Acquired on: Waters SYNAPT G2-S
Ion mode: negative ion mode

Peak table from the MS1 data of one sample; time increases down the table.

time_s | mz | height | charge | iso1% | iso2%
805 | 135.895 | 2.8e3 | - | - | -
805 | 792.529 | 2.3e3 | 1 | 55 | -
805 | 628.232 | 2.2e3 | 1 | 36 | -
805 | 922.488 | 2.2e3 | 1 | 51 | -
805 | 291.200 | 2.0e3 | - | - | -
805 | 820.559 | 1.9e3 | - | - | -
805 | 875.494 | 1.8e3 | - | - | -
805 | 576.203 | 1.8e3 | - | - | -
805 | 848.528 | 1.8e3 | - | - | -
805 | 114.934 | 1.6e3 | - | - | -
805 | 118.927 | 1.4e3 | - | - | -
805 | 890.461 | 1.4e3 | 1 | 73 | -
805 | 514.286 | 9.1e2 | - | - | -
805 | 818.541 | 8.5e2 | - | - | -
805 | 423.288 | 8.2e2 | - | - | -
805 | 844.479 | 8.1e2 | - | - | -
805 | 816.547 | 5.2e2 | - | - | -
806 | 194.906 | 2.1e3 | - | - | -
806 | 874.557 | 2.0e3 | 1 | 56 | -
806 | 855.500 | 1.8e3 | - | - | -
806 | 640.195 | 1.6e3 | - | - | -
806 | 483.272 | 1.5e3 | - | - | -
806 | 810.551 | 1.4e3 | 1 | 53 | -
806 | 664.195 | 1.3e3 | - | - | -
806 | 538.315 | 1.2e3 | - | - | -
806 | 494.359 | 1.1e3 | 1 | 40 | -
806 | 831.500 | 1.0e3 | - | - | -
806 | 480.345 | 9.0e2 | - | - | -
806 | 479.321 | 8.6e2 | - | - | -
806 | 619.286 | 8.3e2 | - | - | -
806 | 656.318 | 7.2e2 | - | - | -
806 | 506.324 | 5.8e2 | - | - | -
806 | 774.493 | 5.6e2 | - | - | -
806 | 664.455 | 5.2e2 | - | - | -
806 | 932.522 | 4.9e2 | - | - | -
807 | 828.574 | 4.4e3 | 1 | 54 | -
807 | 871.533 | 4.3e3 | 1 | 60 | 23
807 | 476.277 | 3.9e3 | 1 | 25 | -
807 | 909.548 | 3.9e3 | - | - | -
807 | 303.233 | 3.3e3 | 1 | 19 | -
807 | 480.308 | 2.5e3 | 1 | 28 | -
807 | 498.261 | 2.2e3 | 1 | 42 | -
807 | 824.544 | 2.0e3 | 1 | 57 | 57
807 | 588.330 | 1.9e3 | 1 | 30 | -
807 | 715.576 | 1.8e3 | 1 | 73 | -
807 | 327.232 | 1.7e3 | - | - | -
807 | 716.584 | 1.6e3 | - | - | -
807 | 832.513 | 1.6e3 | - | - | -
807 | 437.267 | 1.5e3 | 1 | 35 | -
807 | 791.542 | 1.5e3 | - | - | -
807 | 876.569 | 1.4e3 | 1 | 44 | -
807 | 281.249 | 1.3e3 | - | - | -
807 | 452.278 | 1.3e3 | - | - | -
807 | 800.544 | 1.2e3 | - | - | -
807 | 554.382 | 1.1e3 | - | - | -
807 | 749.578 | 1.0e3 | - | - | -
807 | 504.309 | 9.6e2 | - | - | -
807 | 566.346 | 9.1e2 | - | - | -
807 | 817.512 | 9.0e2 | - | - | -
807 | 815.493 | 8.9e2 | - | - | -
807 | 632.318 | 8.9e2 | - | - | -
807 | 522.356 | 8.8e2 | - | - | -
807 | 878.586 | 8.7e2 | - | - | -
807 | 837.535 | 8.5e2 | - | - | -
807 | 568.360 | 8.4e2 | - | - | -
807 | 870.541 | 8.3e2 | - | - | -
807 | 718.537 | 7.8e2 | - | - | -
807 | 612.330 | 7.3e2 | - | - | -
807 | 624.425 | 7.2e2 | - | - | -
807 | 899.564 | 7.2e2 | - | - | -
807 | 540.329 | 6.8e2 | - | - | -
807 | 329.248 | 6.5e2 | - | - | -
807 | 558.236 | 6.1e2 | - | - | -
807 | 248.080 | 5.9e2 | - | - | -
807 | 583.380 | 5.6e2 | - | - | -
807 | 552.310 | 5.1e2 | - | - | -
807 | 689.557 | 5.1e2 | - | - | -
807 | 450.263 | 5.0e2 | - | - | -
807 | 331.264 | 5.0e2 | - | - | -
808 | 568.265 | 4.7e3 | 1 | 31 | -
808 | 760.556 | 4.5e3 | 1 | 41 | -
808 | 775.595 | 4.3e3 | 1 | 47 | -
808 | 592.264 | 3.5e3 | 1 | 40 | -
808 | 770.568 | 3.3e3 | 1 | 38 | 18
808 | 747.565 | 2.4e3 | 1 | 43 | -
808 | 925.505 | 1.8e3 | 1 | 55 | 41
808 | 687.543 | 1.2e3 | 1 | 42 | -
808 | 279.233 | 1.2e3 | - | - | -
808 | 951.521 | 1.2e3 | - | - | -
808 | 342.246 | 1.2e3 | - | - | -
808 | 680.618 | 1.1e3 | - | - | -
808 | 682.634 | 1.1e3 | 1 | 42 | -
808 | 779.563 | 1.1e3 | - | - | -
808 | 854.587 | 1.0e3 | - | - | -
808 | 816.509 | 8.6e2 | - | - | -
808 | 199.090 | 8.5e2 | - | - | -
808 | 660.253 | 8.0e2 | - | - | -
808 | 654.603 | 7.8e2 | 1 | 49 | -
808 | 815.505 | 7.6e2 | - | - | -
808 | 385.172 | 7.6e2 | - | - | -
808 | 544.265 | 7.6e2 | - | - | -
808 | 368.262 | 7.5e2 | - | - | -
808 | 596.294 | 7.4e2 | - | - | -
808 | 856.603 | 7.3e2 | - | - | -
808 | 901.550 | 5.9e2 | - | - | -
808 | 371.157 | 5.3e2 | - | - | -
808 | 897.560 | 5.2e2 | - | - | -
808 | 844.684 | 5.2e2 | - | - | -
810 | 546.280 | 1.9e3 | - | - | -
810 | 872.561 | 1.4e3 | 1 | 59 | -
810 | 636.253 | 1.1e3 | - | - | -
810 | 594.279 | 1.1e3 | 1 | 47 | -
810 | 690.604 | 9.3e2 | - | - | -
810 | 746.580 | 9.0e2 | - | - | -
810 | 859.689 | 8.3e2 | - | - | -
810 | 746.514 | 8.1e2 | - | - | -
810 | 898.576 | 7.4e2 | - | - | -
810 | 728.238 | 6.1e2 | - | - | -
810 | 953.538 | 5.6e2 | - | - | -
811 | 410.234 | 2.3e3 | 1 | 26 | -
811 | 436.250 | 1.4e3 | - | - | -
811 | 407.154 | 8.6e2 | - | - | -
811 | 911.566 | 6.9e2 | - | - | -
811 | 704.239 | 6.7e2 | - | - | -
811 | 828.476 | 5.9e2 | - | - | -
812 | 192.082 | 1.1e3 | 2 | 26 | -
812 | 533.291 | 1.0e3 | - | - | -
812 | 772.225 | 4.9e2 | - | - | -
813 | 296.616 | 1.7e3 | 2 | 42 | -
814 | 185.075 | 1.0e3 | - | - | -
814 | 393.137 | 9.5e2 | - | - | -
816 | 206.898 | 1.5e3 | 1 | 17 | -
816 | 238.932 | 7.4e2 | - | - | -
816 | 330.880 | 5.0e2 | - | - | -
817 | 274.885 | 2.2e3 | 1 | 16 | -
817 | 342.872 | 1.6e3 | - | - | -
817 | 478.847 | 7.3e2 | - | - | -
817 | 157.012 | 5.5e2 | - | - | -
817 | 374.905 | 5.0e2 | - | - | -
818 | 306.919 | 8.3e2 | - | - | -
818 | 102.957 | 7.2e2 | - | - | -
818 | 442.894 | 5.5e2 | - | - | -
818 | 326.902 | 5.5e2 | - | - | -
819 | 410.860 | 1.1e3 | - | - | -
820 | 750.793 | 6.6e2 | - | - | -
820 | 954.755 | 6.3e2 | - | - | -
820 | 394.890 | 6.0e2 | - | - | -
820 | 614.820 | 5.8e2 | - | - | -
822 | 546.833 | 7.6e2 | - | - | -
822 | 510.881 | 7.1e2 | - | - | -
822 | 190.928 | 5.8e2 | - | - | -
822 | 682.810 | 5.2e2 | - | - | -
823 | 860.845 | 4.7e3 | 1 | 16 | -
823 | 928.831 | 4.2e3 | 1 | 17 | 12
823 | 996.816 | 3.5e3 | 1 | 15 | -
823 | 1064.806 | 2.1e3 | - | - | -
823 | 894.838 | 1.9e3 | - | - | -
823 | 446.905 | 1.8e3 | - | - | -
823 | 936.820 | 1.7e3 | - | - | -
823 | 1004.803 | 1.5e3 | - | - | -
823 | 1132.793 | 1.4e3 | - | - | -
823 | 650.867 | 1.2e3 | - | - | -
823 | 868.831 | 1.2e3 | - | - | -
823 | 1038.798 | 1.2e3 | - | - | -
823 | 910.811 | 1.0e3 | - | - | -
823 | 426.922 | 9.0e2 | - | - | -
823 | 932.805 | 8.9e2 | - | - | -
823 | 718.855 | 8.4e2 | - | - | -
823 | 864.820 | 8.0e2 | 1 | 66 | -
823 | 728.848 | 6.9e2 | - | - | -
823 | 854.828 | 6.8e2 | - | - | -
823 | 796.832 | 6.5e2 | 1 | 39 | -
823 | 1022.751 | 6.4e2 | - | - | -
823 | 878.803 | 6.1e2 | - | - | -
823 | 1000.795 | 6.1e2 | - | - | -
823 | 818.784 | 6.0e2 | - | - | -
823 | 562.897 | 6.0e2 | - | - | -
823 | 986.788 | 5.6e2 | - | - | -
823 | 886.782 | 5.5e2 | - | - | -
823 | 524.885 | 5.4e2 | - | - | -
823 | 456.899 | 5.4e2 | - | - | -
823 | 750.805 | 5.3e2 | - | - | -
823 | 862.828 | 5.3e2 | - | - | -
823 | 964.812 | 5.1e2 | - | - | -
823 | 802.819 | 5.0e2 | - | - | -
823 | 758.862 | 5.0e2 | - | - | -
823 | 948.776 | 5.0e2 | 1 | 82 | -
823 | 646.855 | 5.0e2 | - | - | -
823 | 1082.769 | 4.9e2 | - | - | -
823 | 786.839 | 4.9e2 | - | - | -
824 | 604.871 | 4.3e3 | 1 | 12 | 8
824 | 740.844 | 3.4e3 | - | - | -
824 | 536.883 | 3.4e3 | 1 | 8 | 13
824 | 672.858 | 3.3e3 | - | - | -
824 | 944.805 | 3.1e3 | 1 | 27 | -
824 | 808.831 | 2.9e3 | 1 | 14 | -
824 | 876.818 | 2.9e3 | - | - | -
824 | 1012.793 | 2.4e3 | - | - | -
824 | 1080.778 | 2.0e3 | - | - | -
824 | 970.811 | 1.7e3 | - | - | -
824 | 1148.765 | 1.6e3 | - | - | -
824 | 902.824 | 1.6e3 | - | - | -
824 | 582.880 | 1.5e3 | - | - | -
824 | 978.798 | 1.2e3 | - | - | -
824 | 800.843 | 1.2e3 | - | - | -
824 | 826.850 | 1.1e3 | - | - | -
824 | 892.791 | 8.3e2 | 1 | 31 | 37
824 | 954.764 | 6.6e2 | - | - | -
824 | 938.801 | 6.6e2 | - | - | -
824 | 1088.761 | 6.1e2 | - | - | -
824 | 290.948 | 6.0e2 | - | - | -
824 | 904.815 | 6.0e2 | - | - | -
824 | 912.800 | 5.7e2 | - | - | -
824 | 907.798 | 5.5e2 | - | - | -
824 | 1096.755 | 5.0e2 | - | - | -
824 | 980.787 | 4.9e2 | - | - | -
825 | 468.896 | 2.9e3 | 1 | 9 | 10
825 | 400.908 | 1.6e3 | - | - | -
825 | 332.921 | 1.2e3 | - | - | -
825 | 688.833 | 9.2e2 | - | - | -
825 | 756.820 | 9.1e2 | - | - | -
825 | 960.785 | 8.5e2 | - | - | -
825 | 552.857 | 7.3e2 | - | - | -
825 | 824.800 | 6.2e2 | - | - | -
825 | 598.851 | 5.6e2 | - | - | -
825 | 620.846 | 5.4e2 | - | - | -
825 | 1028.770 | 5.0e2 | - | - | -
826 | 514.892 | 1.9e3 | - | - | -
826 | 666.838 | 6.4e2 | - | - | -
828 | 242.943 | 4.5e3 | - | - | -
829 | 378.918 | 3.6e3 | - | - | -
831 | 518.869 | 9.5e2 | - | - | -
831 | 382.896 | 6.6e2 | - | - | -
832 | 586.857 | 6.9e2 | - | - | -
832 | 360.912 | 6.0e2 | - | - | -
834 | 310.931 | 2.7e3 | 1 | 10 | -
834 | 243.880 | 5.2e2 | - | - | -
835 | 450.882 | 1.3e3 | - | - | -
838 | 224.939 | 9.1e2 | - | - | -
838 | 512.853 | 7.2e2 | - | - | -
838 | 292.926 | 6.5e2 | - | - | -
838 | 332.881 | 6.5e2 | - | - | -
838 | 400.868 | 5.6e2 | - | - | -
839 | 458.858 | 6.3e2 | - | - | -
839 | 330.900 | 5.3e2 | - | - | -
840 | 328.903 | 1.8e3 | - | - | -
840 | 458.862 | 1.3e3 | - | - | -
840 | 396.890 | 8.7e2 | - | - | -
840 | 462.838 | 7.4e2 | - | - | -
840 | 260.917 | 6.4e2 | - | - | -
840 | 544.825 | 4.9e2 | - | - | -
841 | 340.859 | 3.2e3 | - | - | -
841 | 232.891 | 2.4e3 | - | - | -
841 | 342.855 | 2.4e3 | - | - | -
841 | 192.929 | 2.3e3 | - | - | -
841 | 252.862 | 1.7e3 | - | - | -
841 | 278.897 | 1.5e3 | - | - | -
841 | 268.874 | 1.5e3 | - | - | -
841 | 276.881 | 1.5e3 | - | - | -
841 | 540.799 | 1.5e3 | - | - | -
841 | 470.817 | 1.4e3 | - | - | -
841 | 390.874 | 1.4e3 | - | - | -
841 | 146.924 | 1.2e3 | - | - | -
841 | 102.934 | 1.2e3 | - | - | -
841 | 452.845 | 1.2e3 | - | - | -
841 | 588.818 | 7.5e2 | - | - | -
841 | 114.989 | 7.2e2 | - | - | -
841 | 526.848 | 6.5e2 | - | - | -
841 | 145.942 | 6.5e2 | - | - | -
841 | 254.857 | 5.8e2 | - | - | -
841 | 148.919 | 5.5e2 | - | - | -
841 | 152.917 | 5.3e2 | - | - | -
842 | 344.836 | 3.0e3 | - | - | -
842 | 288.937 | 2.2e3 | - | - | -
842 | 324.883 | 2.1e3 | - | - | -
842 | 346.832 | 2.0e3 | - | - | -
842 | 326.864 | 2.0e3 | - | - | -
842 | 158.979 | 1.6e3 | 1 | 14 | 20
842 | 250.864 | 1.5e3 | - | - | -
842 | 319.889 | 1.5e3 | - | - | -
842 | 538.803 | 1.4e3 | - | - | -
842 | 312.863 | 1.3e3 | - | - | -
842 | 189.932 | 1.2e3 | - | - | -
842 | 206.874 | 1.2e3 | - | - | -
842 | 520.831 | 1.2e3 | - | - | -
842 | 194.925 | 1.0e3 | - | - | -
842 | 234.886 | 9.3e2 | - | - | -
842 | 222.869 | 9.3e2 | - | - | -
842 | 298.866 | 8.2e2 | - | - | -
842 | 542.782 | 8.1e2 | - | - | -
842 | 196.905 | 7.9e2 | - | - | -
842 | 314.859 | 7.7e2 | - | - | -
842 | 328.859 | 7.0e2 | - | - | -
842 | 338.859 | 6.7e2 | - | - | -
842 | 278.877 | 6.7e2 | - | - | -
842 | 392.869 | 6.6e2 | - | - | -
842 | 210.851 | 5.9e2 | - | - | -
842 | 606.792 | 5.8e2 | - | - | -
842 | 476.836 | 5.8e2 | - | - | -
842 | 348.827 | 5.6e2 | - | - | -
842 | 275.899 | 5.4e2 | - | - | -
842 | 460.857 | 5.2e2 | - | - | -
843 | 190.928 | 1.7e3 | - | - | -
843 | 146.939 | 1.4e3 | - | - | -
843 | 342.836 | 1.2e3 | - | - | -
843 | 102.949 | 8.2e2 | - | - | -
843 | 276.895 | 6.1e2 | - | - | -
845 | 320.886 | 2.4e3 | - | - | -
845 | 434.871 | 1.5e3 | - | - | -
845 | 502.859 | 1.1e3 | - | - | -
845 | 308.907 | 7.3e2 | - | - | -
845 | 394.850 | 5.8e2 | - | - | -
845 | 102.972 | 5.5e2 | - | - | -
845 | 340.837 | 5.3e2 | - | - | -
845 | 454.821 | 5.1e2 | - | - | -
846 | 146.961 | 2.9e3 | - | - | -
846 | 440.888 | 2.0e3 | - | - | -
846 | 324.863 | 1.7e3 | 1 | 11 | -
846 | 460.837 | 1.4e3 | - | - | -
846 | 444.865 | 1.4e3 | - | - | -
846 | 308.890 | 1.3e3 | - | - | -
846 | 372.901 | 1.2e3 | - | - | -
846 | 508.877 | 1.1e3 | - | - | -
846 | 376.878 | 1.0e3 | - | - | -
846 | 570.845 | 7.4e2 | - | - | -
846 | 576.863 | 6.4e2 | - | - | -
846 | 178.949 | 5.8e2 | - | - | -
846 | 354.896 | 5.7e2 | - | - | -
846 | 86.976 | 5.6e2 | - | - | -
846 | 524.848 | 5.3e2 | - | - | -
846 | 522.806 | 5.3e2 | - | - | -
846 | 586.818 | 5.2e2 | - | - | -
847 | 310.931 | 1.9e3 | - | - | -
847 | 512.854 | 9.6e2 | - | - | -
848 | 378.918 | 2.1e3 | - | - | -
848 | 292.925 | 6.7e2 | - | - | -
849 | 446.905 | 1.0e3 | - | - | -
849 | 224.939 | 9.5e2 | - | - | -
850 | 514.893 | 7.6e2 | - | - | -
850 | 580.840 | 4.9e2 | - | - | -
851 | 360.912 | 5.3e2 | - | - | -
852 | 382.897 | 5.0e2 | - | - | -
853 | 316.948 | 1.7e3 | - | - | -
853 | 384.935 | 1.0e3 | - | - | -
853 | 520.910 | 6.8e2 | - | - | -
853 | 518.871 | 5.8e2 | - | - | -
854 | 248.961 | 2.5e3 | - | - | -
854 | 452.922 | 7.9e2 | - | - | -
855 | 450.882 | 7.4e2 | - | - | -
855 | 582.879 | 5.1e2 | - | - | -
858 | 596.816 | 5.6e2 | - | - | -
863 | 341.837 | 6.8e2 | - | - | -
863 | 362.818 | 5.2e2 | - | - | -
864 | 560.763 | 6.3e2 | - | - | -
864 | 206.851 | 5.7e2 | - | - | -
865 | 408.823 | 3.0e3 | 1 | 17 | -
865 | 576.735 | 1.0e3 | 1 | 21 | -
865 | 538.780 | 5.4e2 | - | - | -
866 | 294.830 | 2.3e3 | - | - | -
866 | 320.886 | 1.8e3 | - | - | -
866 | 476.776 | 1.4e3 | - | - | -
866 | 344.813 | 9.5e2 | - | - | -
866 | 644.723 | 8.0e2 | - | - | -
866 | 338.840 | 5.9e2 | - | - | -
866 | 148.920 | 5.6e2 | - | - | -
867 | 340.836 | 4.6e3 | - | - | -
867 | 476.810 | 1.8e3 | - | - | -
867 | 298.807 | 9.1e2 | - | - | -
867 | 628.748 | 5.1e2 | - | - | -
869 | 222.846 | 8.1e2 | - | - | -
869 | 308.864 | 7.9e2 | - | - | -
869 | 472.833 | 7.7e2 | - | - | -
869 | 540.720 | 5.5e2 | - | - | -
870 | 508.747 | 9.6e2 | - | - | -
870 | 336.859 | 9.6e2 | - | - | -
870 | 218.869 | 8.5e2 | - | - | -
870 | 408.788 | 5.7e2 | - | - | -
871 | 262.858 | 1.7e3 | - | - | -
871 | 342.837 | 8.2e2 | - | - | -
872 | 296.846 | 9.5e2 | - | - | -
872 | 250.841 | 9.4e2 | - | - | -
873 | 290.892 | 8.1e2 | - | - | -
873 | 342.835 | 7.7e2 | - | - | -
873 | 540.820 | 5.5e2 | - | - | -
875 | 560.764 | 5.9e2 | - | - | -
875 | 406.827 | 5.2e2 | - | - | -
877 | 544.796 | 7.8e2 | - | - | -
877 | 196.903 | 5.6e2 | - | - | -
878 | 480.788 | 5.5e2 | - | - | -
878 | 528.829 | 5.4e2 | - | - | -
882 | 462.777 | 1.0e3 | - | - | -
889 | 322.864 | 5.6e2 | - | - | -
